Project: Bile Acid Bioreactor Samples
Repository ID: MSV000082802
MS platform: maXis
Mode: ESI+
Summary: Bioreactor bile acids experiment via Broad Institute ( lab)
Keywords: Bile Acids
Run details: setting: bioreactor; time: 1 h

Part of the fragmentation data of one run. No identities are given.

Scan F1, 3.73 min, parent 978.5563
big peaks: 326.2044	653.3616	975.4736	976.4678	978.5582
mid-size peaks: 229.1575	327.2097	415.2177	453.2420	530.2928	636.3342	650.2755	654.3718	780.4113

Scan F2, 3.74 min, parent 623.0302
big peaks: 477.9894	540.0060	623.0316
mid-size peaks: 217.1338	229.1543	245.1287	331.9551	393.9695	413.9765	415.9724	455.9862	475.9938	541.0113	558.0147

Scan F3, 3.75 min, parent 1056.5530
big peaks: 843.4450	844.4520	1056.5619
mid-size peaks: 284.1240	397.2071	497.2296	530.3182	610.3218	709.3757	710.3873	838.4116	839.4302	845.4556	925.4670

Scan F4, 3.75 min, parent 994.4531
big peaks: 261.1245	376.1877	618.2866	619.2790	994.4518
mid-size peaks: 233.1256	377.1914	489.2742	505.1999	506.1965	591.2756	601.2612	620.2772	879.3970

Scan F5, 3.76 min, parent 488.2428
big peaks: 116.0711	173.1268	226.1163	229.1564	326.2086	340.1590
mid-size peaks: 134.0697	197.1235	201.1372	247.1548	275.1488	341.1573	453.2526	454.2412

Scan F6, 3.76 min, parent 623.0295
big peaks: 477.9896	540.0056	558.0168	623.0311
mid-size peaks: 229.1521	331.9545	351.9586	393.9707	413.9771	415.9737	455.9859	457.9796	475.9936	541.0087

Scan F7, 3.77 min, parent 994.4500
big peaks: 261.1232	376.1855	377.1888	619.2739
mid-size peaks: 233.1255	489.2678	505.1997	506.2019	591.2780	601.2567	618.2834	620.2757	879.3839	994.4465

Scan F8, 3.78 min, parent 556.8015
big peaks: 229.1534	230.1145	332.1461
mid-size peaks: 136.0759	199.1113	199.1481	215.1360	217.0810	227.1016	245.1102	263.1387	337.2192	342.1842	360.1885

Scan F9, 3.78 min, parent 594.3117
big peaks: 245.1111	318.1298
mid-size peaks: 212.1021	215.1371	216.1472	217.1288	229.1588	230.1166	244.1283	246.1118	263.1421	300.1206	583.3143	584.3211

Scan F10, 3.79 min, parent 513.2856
big peaks: 171.1493	245.1138
mid-size peaks: 120.0816	199.1444	227.1029	246.1171	342.1816	358.2134	427.2701	455.2652	456.2672	472.2909
small peaks: 217.1338	486.2724

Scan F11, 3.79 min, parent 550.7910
big peaks: 230.1134
mid-size peaks: 136.0756	213.0866	217.1320	231.1156	235.1447	245.1277	263.1389	337.2230	365.2180
small peaks: 183.1494	252.1348	366.2221	399.2028

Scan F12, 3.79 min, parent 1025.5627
big peaks: 781.4619	827.4290	828.4302	1025.5649
mid-size peaks: 373.1726	583.3267	653.3986	782.4630	783.4637	829.4338
small peaks: 342.1804	455.2683	584.3275	654.4008

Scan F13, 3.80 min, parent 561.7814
big peaks: 136.0751	217.1336	230.1120	235.1444	263.1366
mid-size peaks: 171.1509	215.1376	231.1139	244.1280	245.1281	346.1658	360.1968	365.2177	430.7123

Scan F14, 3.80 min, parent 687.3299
big peaks: 229.1543	440.2500
mid-size peaks: 197.1273	212.1025	213.0968	213.1224	217.0805	230.1116	230.1609	245.1139	288.1197	312.1897	341.1799	441.2530

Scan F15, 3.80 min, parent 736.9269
big peaks: 213.1234
mid-size peaks: 214.1232	230.1167	244.1273	272.1595	312.1980
small peaks: 215.1373	229.1571	360.1916	376.1846	734.3779

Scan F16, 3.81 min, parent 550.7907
big peaks: 230.1138
mid-size peaks: 136.0757	183.1492	213.0868	217.1347	231.1162	235.1440	245.1281	252.1340	263.1396	337.2230	338.2249	360.1899	365.2184

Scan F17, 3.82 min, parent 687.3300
big peaks: 229.1547	440.2515
mid-size peaks: 212.1030	217.0828	230.1592	288.1190	343.1960	441.2536	619.2730	647.2988
small peaks: 183.1492	213.1219	534.2245

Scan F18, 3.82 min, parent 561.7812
big peaks: 136.0752	217.1324	230.1138	235.1438	245.1255	263.1385
mid-size peaks: 120.0660	218.1360	229.1563	236.1497	244.1214	246.1296	360.1898	365.2212

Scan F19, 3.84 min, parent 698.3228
big peaks: 217.0815	229.1550
mid-size peaks: 189.0908	230.1132	230.1594	288.1184	289.1236	365.1717	385.1691	440.2476	441.2578	462.2348
small peaks: 183.1475	212.1009

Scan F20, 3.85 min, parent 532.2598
big peaks: 229.1560
mid-size peaks: 154.0869	155.0797	183.1438	201.1293	213.1198	219.1371	230.1109	230.1518	244.1264	277.0630	532.2586
small peaks: 187.1358	440.2107

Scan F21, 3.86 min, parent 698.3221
big peaks: 229.1537	440.2520
mid-size peaks: 116.0681	186.1248	211.1419	212.1044	217.0854	230.1156	244.1335	288.1190	350.1466	425.2397	462.2294	698.3293

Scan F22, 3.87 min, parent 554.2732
big peaks: 136.0765	230.1128
mid-size peaks: 116.0696	133.0596	183.1514	213.0885	231.1162	235.1443	252.1357	263.1397	337.2257	338.2229	360.1938	365.2177

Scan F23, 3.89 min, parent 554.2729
big peaks: 230.1136
mid-size peaks: 116.0678	136.0757	213.0854	217.1370	231.1120	235.1448	236.1476	245.1332	252.1380	263.1364	337.2231	365.2166	366.2208

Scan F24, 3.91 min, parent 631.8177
big peaks: 213.1222	230.1136
mid-size peaks: 116.0709	215.1416	229.1543	231.1113	326.2108	337.2200	365.2213	371.1570	373.2296	401.2071	609.3367	629.3701

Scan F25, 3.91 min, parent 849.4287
big peaks: 341.1805
mid-size peaks: 211.1433	215.1335	229.1586	230.1184	244.1301	261.0840	326.2021	342.1796	344.1704	383.2268	440.2455	527.3020	684.3337

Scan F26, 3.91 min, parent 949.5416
big peaks: 213.1246
mid-size peaks: 118.0889	214.1219	230.1137	403.1959	440.2344	528.2882	537.3043	602.2482	653.3632	654.3657	946.4296	946.5076	947.5209

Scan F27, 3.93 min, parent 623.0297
big peaks: 477.9882	540.0059	558.0159	623.0323
mid-size peaks: 331.9526	351.9600	393.9709	413.9772	415.9737	455.9870	457.9832	475.9959	527.1949	541.0070

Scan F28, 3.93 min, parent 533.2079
big peaks: 146.0274	229.1534
mid-size peaks: 104.0531	130.0650	155.0771	178.0867	183.1480	201.0744	229.0611	230.1587	235.1213	261.1313	277.0753	305.0607

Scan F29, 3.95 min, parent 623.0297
big peaks: 393.9696	477.9896	540.0054	558.0179	623.0315
mid-size peaks: 289.9434	331.9543	351.9579	413.9753	415.9717	455.9871	457.9810	475.9937	541.0093

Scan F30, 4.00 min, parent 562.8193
big peaks: 171.1492	199.1077	199.1440	227.1028	344.1815	455.2650
mid-size peaks: 118.0866	229.1180	245.1173	326.1707	342.1813	345.1848	456.2679	472.2928
